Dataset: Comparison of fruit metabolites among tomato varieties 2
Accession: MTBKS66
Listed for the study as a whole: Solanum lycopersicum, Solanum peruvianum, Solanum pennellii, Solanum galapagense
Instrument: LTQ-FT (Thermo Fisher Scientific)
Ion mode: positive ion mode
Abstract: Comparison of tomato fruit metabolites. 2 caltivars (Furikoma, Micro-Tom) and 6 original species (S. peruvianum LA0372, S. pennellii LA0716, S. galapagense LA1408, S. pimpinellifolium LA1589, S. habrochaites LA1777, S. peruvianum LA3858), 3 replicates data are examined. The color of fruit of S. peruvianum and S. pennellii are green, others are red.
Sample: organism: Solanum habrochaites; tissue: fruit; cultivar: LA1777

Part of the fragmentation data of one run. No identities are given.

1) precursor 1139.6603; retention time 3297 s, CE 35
[1081.5437,100] | [1121.6029,41]

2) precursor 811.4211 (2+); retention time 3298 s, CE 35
[666.1703,8] | [680.2730,41] | [681.1027,11] | [722.9853,15] | [736.9566,100] | [788.4810,20] | [794.0389,8] | [1164.5037,7] | [1165.5649,14] | [1222.4176,9]

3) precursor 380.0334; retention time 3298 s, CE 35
[311.8758,100]

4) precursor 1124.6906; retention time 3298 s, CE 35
[994.5950,6] | [995.6185,7] | [1065.6184,55] | [1066.6144,100] | [1105.8096,16] | [1106.6753,22]

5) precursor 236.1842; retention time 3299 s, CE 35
[86.0998,100] | [87.0773,61]

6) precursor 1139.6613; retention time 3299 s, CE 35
[1010.5458,5] | [1081.5492,100] | [1121.5869,39]

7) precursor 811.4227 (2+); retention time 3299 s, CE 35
[666.2081,10] | [680.2697,43] | [681.1423,17] | [722.7156,16] | [728.1773,9] | [736.7654,100] | [737.4863,35] | [788.5026,31] | [1164.5354,10] | [1165.5410,24]

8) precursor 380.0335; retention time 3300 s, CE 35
[311.9514,100]

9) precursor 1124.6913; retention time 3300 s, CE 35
[995.6642,8] | [1065.5913,15] | [1066.6276,100] | [1106.0635,8] | [1106.6659,21]

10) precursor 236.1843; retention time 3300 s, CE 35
[86.0601,100] | [87.0843,64]

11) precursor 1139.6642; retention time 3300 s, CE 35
[1081.5833,100] | [1121.5486,40]

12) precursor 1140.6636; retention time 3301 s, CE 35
[1011.5178,4] | [1081.5186,61] | [1082.5607,100] | [1121.5975,24] | [1122.5767,41]
